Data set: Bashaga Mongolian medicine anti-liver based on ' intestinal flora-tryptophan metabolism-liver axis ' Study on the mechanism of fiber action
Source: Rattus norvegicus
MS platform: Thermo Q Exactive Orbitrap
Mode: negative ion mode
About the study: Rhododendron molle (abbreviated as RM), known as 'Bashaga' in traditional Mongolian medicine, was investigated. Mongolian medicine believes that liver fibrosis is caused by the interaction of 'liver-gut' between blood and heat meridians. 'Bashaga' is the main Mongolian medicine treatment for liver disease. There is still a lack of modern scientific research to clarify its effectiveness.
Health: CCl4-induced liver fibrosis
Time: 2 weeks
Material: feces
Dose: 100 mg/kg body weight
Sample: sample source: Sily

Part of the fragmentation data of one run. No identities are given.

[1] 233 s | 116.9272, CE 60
<pre>
• (99.924,1000)
• (100.924,81)
• (116.927,154)
</pre>

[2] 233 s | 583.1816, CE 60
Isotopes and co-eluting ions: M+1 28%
<pre>
• (59.012,164)
• (61.987,1000)
• (79.956,305)
• (85.896,123)
• (96.959,317)
• (107.049,208)
• (135.043,226)
• (521.045,234)
</pre>

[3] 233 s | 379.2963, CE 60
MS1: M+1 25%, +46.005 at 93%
<pre>
• (54.023,73)
• (57.033,1000)
• (61.987,181)
• (79.956,325)
• (80.906,75)
• (80.963,135)
• (96.959,272)
• (113.113,80)
• (116.021,81)
• (133.060,79)
• (133.825,81)
• (177.817,79)
</pre>

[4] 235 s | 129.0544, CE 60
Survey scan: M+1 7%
<pre>
• (54.400,269)
• (57.320,248)
• (60.763,311)
• (63.390,225)
• (64.272,256)
• (78.368,282)
• (88.893,312)
• (92.341,1000)
• (103.420,280)
• (112.058,264)
</pre>

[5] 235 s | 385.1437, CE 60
<pre>
• (61.987,107)
• (79.956,406)
• (80.964,1000)
• (96.959,78)
• (107.964,70)
• (118.139,66)
• (134.096,95)
• (180.814,75)
• (224.047,161)
</pre>

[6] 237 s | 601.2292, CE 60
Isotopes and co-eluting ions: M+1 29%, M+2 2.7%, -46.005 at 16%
<pre>
• (59.012,102)
• (61.987,1000)
• (67.017,149)
• (79.956,333)
• (80.964,387)
• (106.923,85)
• (121.028,147)
• (135.044,141)
• (137.023,686)
• (165.018,420)
• (288.131,98)
• (341.791,84)
• (397.289,90)
• (421.259,107)
• (582.475,84)
</pre>

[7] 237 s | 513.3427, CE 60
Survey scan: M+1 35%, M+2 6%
<pre>
• (61.987,637)
• (79.956,1000)
• (80.964,312)
• (96.958,124)
• (117.144,63)
• (128.937,54)
• (156.152,54)
• (198.040,54)
• (335.935,55)
• (339.312,55)
</pre>

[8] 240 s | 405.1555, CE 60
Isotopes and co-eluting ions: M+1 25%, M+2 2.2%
<pre>
• (59.012,1000)
• (61.987,285)
• (79.956,167)
• (80.964,306)
• (93.033,108)
• (96.959,104)
• (108.020,383)
• (119.049,76)
• (121.028,534)
• (135.044,770)
• (171.201,76)
• (268.871,71)
• (334.975,72)
</pre>

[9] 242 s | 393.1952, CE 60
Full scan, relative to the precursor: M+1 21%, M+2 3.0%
<pre>
• (61.987,12)
• (79.956,1000)
• (80.964,51)
• (96.959,13)
</pre>

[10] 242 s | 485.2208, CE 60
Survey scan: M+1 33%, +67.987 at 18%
<pre>
• (56.069,21)
• (61.987,269)
• (78.958,36)
• (79.956,1000)
• (80.964,229)
• (96.958,117)
• (209.115,28)
</pre>

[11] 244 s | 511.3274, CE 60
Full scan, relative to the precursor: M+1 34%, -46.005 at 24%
<pre>
• (61.987,730)
• (67.989,110)
• (79.956,1000)
• (80.964,468)
• (95.013,123)
• (96.958,147)
• (199.040,124)
</pre>

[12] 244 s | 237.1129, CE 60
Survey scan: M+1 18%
<pre>
• (61.046,516)
• (79.956,1000)
• (81.033,811)
• (96.873,527)
• (133.926,644)
</pre>

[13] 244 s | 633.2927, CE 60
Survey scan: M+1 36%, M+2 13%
<pre>
• (61.987,1000)
• (86.042,94)
• (100.069,87)
• (153.852,91)
• (169.801,98)
• (332.080,97)
• (597.531,124)
</pre>

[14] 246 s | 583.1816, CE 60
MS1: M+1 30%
<pre>
• (59.012,346)
• (59.067,67)
• (61.987,1000)
• (79.956,113)
• (80.963,121)
• (96.959,358)
• (108.020,101)
• (119.049,118)
• (121.028,95)
• (135.044,177)
• (144.829,81)
• (147.045,101)
• (251.069,143)
• (268.074,146)
</pre>

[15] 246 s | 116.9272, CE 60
<pre>
• (92.345,12)
• (99.924,1000)
• (100.924,102)
• (116.927,148)
</pre>

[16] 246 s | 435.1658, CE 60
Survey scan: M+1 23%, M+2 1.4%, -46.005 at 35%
<pre>
• (59.012,556)
• (61.987,183)
• (70.071,37)
• (79.956,164)
• (80.963,73)
• (83.049,34)
• (96.959,65)
• (121.028,162)
• (123.008,248)
• (123.044,264)
• (134.036,57)
• (149.023,157)
• (150.031,1000)
• (151.039,315)
• (165.055,247)
• (260.796,34)
• (376.697,43)
</pre>

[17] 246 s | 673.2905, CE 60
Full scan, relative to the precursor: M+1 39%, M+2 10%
<pre>
• (59.945,25)
• (61.987,26)
• (79.956,511)
• (80.964,1000)
• (174.133,33)
• (231.751,35)
• (274.334,30)
</pre>

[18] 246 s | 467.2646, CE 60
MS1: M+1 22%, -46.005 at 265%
<pre>
• (61.987,861)
• (78.957,275)
• (79.956,1000)
• (96.958,317)
• (99.006,151)
• (194.157,156)
• (216.834,187)
• (351.735,158)
</pre>

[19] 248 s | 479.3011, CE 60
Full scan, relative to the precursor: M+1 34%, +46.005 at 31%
<pre>
• (61.987,1000)
• (79.956,263)
• (96.958,232)
• (224.893,130)
• (238.054,159)
• (244.072,130)
• (389.805,140)
</pre>

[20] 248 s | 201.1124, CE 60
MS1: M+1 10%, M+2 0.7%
<pre>
• (55.937,369)
• (72.042,436)
• (113.035,509)
• (139.112,1000)
• (171.108,430)
</pre>

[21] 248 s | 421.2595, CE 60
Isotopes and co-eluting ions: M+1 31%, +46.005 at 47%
<pre>
• (59.012,399)
• (61.987,1000)
• (69.033,511)
• (74.009,374)
• (79.955,740)
• (80.963,540)
• (96.959,561)
• (106.984,518)
• (191.170,451)
• (236.906,423)
• (247.928,414)
</pre>

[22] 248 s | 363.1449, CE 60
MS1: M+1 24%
<pre>
• (57.033,418)
• (57.062,386)
• (69.033,573)
• (79.956,1000)
• (95.049,432)
• (96.959,893)
• (99.924,756)
• (171.080,488)
• (284.351,404)
</pre>

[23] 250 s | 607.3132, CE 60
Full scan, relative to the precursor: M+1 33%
<pre>
• (59.012,183)
• (61.987,1000)
• (79.956,181)
• (96.080,114)
• (121.052,281)
• (136.076,593)
• (423.453,134)
</pre>

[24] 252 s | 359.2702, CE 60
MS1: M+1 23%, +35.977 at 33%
<pre>
• (71.012,658)
• (77.921,478)
• (79.956,1000)
• (79.975,522)
• (89.949,522)
• (91.037,677)
</pre>

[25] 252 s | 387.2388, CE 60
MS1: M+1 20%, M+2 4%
<pre>
• (61.987,304)
• (79.956,1000)
• (80.964,976)
• (96.959,352)
• (100.113,225)
• (272.182,222)
</pre>

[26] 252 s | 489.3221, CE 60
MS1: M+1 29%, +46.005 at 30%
<pre>
• (61.987,523)
• (79.956,1000)
• (80.964,264)
• (96.959,396)
• (489.317,385)
</pre>

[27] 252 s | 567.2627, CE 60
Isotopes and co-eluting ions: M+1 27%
<pre>
• (61.987,255)
• (79.956,444)
• (80.964,69)
• (95.951,130)
• (96.959,1000)
• (351.267,55)
• (361.737,65)
</pre>

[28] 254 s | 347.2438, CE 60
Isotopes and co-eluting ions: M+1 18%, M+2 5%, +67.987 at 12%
<pre>
• (79.956,1000)
• (80.964,960)
• (193.769,679)
• (235.086,631)
</pre>

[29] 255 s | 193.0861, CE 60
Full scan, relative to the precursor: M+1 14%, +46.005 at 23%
<pre>
• (61.987,142)
• (78.020,61)
• (101.924,1000)
• (121.028,99)
• (142.961,60)
• (162.024,70)
</pre>

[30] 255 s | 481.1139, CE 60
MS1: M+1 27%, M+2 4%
<pre>
• (57.033,844)
• (61.987,1000)
• (62.012,115)
• (63.023,151)
• (65.002,233)
• (79.956,578)
• (80.964,325)
• (83.012,204)
• (111.975,149)
• (116.095,151)
• (179.084,175)
• (217.875,150)
• (469.050,181)
• (469.160,160)
</pre>

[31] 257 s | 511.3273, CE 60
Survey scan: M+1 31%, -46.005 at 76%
<pre>
• (61.987,594)
• (79.956,1000)
• (80.964,278)
• (96.951,133)
• (96.958,245)
• (116.933,148)
• (355.118,160)
• (479.857,169)
</pre>

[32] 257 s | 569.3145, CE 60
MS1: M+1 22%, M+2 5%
<pre>
• (61.987,249)
• (79.956,256)
• (80.964,50)
• (82.025,34)
• (95.951,301)
• (96.959,1000)
• (222.936,34)
• (305.023,34)
• (426.674,40)
</pre>

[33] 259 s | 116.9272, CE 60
<pre>
• (99.924,1000)
• (100.925,79)
• (116.927,164)
</pre>

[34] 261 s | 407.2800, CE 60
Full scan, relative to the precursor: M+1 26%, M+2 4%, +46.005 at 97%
<pre>
• (61.987,1000)
• (71.101,175)
• (79.956,972)
• (80.964,944)
• (96.959,961)
• (239.090,172)
• (398.026,175)
• (407.278,676)
</pre>

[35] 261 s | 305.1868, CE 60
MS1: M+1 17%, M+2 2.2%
<pre>
• (58.903,114)
• (59.012,1000)
• (79.956,165)
• (99.934,133)
</pre>

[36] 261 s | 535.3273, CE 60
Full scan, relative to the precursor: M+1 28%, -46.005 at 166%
<pre>
• (57.910,542)
• (61.987,914)
• (79.956,1000)
• (80.964,508)
• (84.004,630)
• (138.070,571)
• (164.194,603)
• (460.203,606)
</pre>

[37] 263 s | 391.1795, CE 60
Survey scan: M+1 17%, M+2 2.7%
<pre>
• (61.987,26)
• (78.957,23)
• (79.956,324)
• (80.964,1000)
• (96.958,26)
• (314.345,29)
</pre>

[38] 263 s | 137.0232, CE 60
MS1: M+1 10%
<pre>
• (65.038,113)
• (93.033,1000)
• (94.036,58)
</pre>

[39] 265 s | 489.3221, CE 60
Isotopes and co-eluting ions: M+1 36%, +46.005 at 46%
<pre>
• (61.987,845)
• (67.041,740)
• (80.963,958)
• (279.107,997)
• (427.062,1000)
</pre>

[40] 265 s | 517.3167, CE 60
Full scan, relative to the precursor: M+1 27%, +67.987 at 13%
<pre>
• (53.926,361)
• (61.987,907)
• (96.959,522)
• (121.028,1000)
• (174.904,525)
• (209.020,478)
• (236.206,468)
• (308.049,523)
• (326.969,496)
• (377.799,532)
• (457.168,516)
</pre>
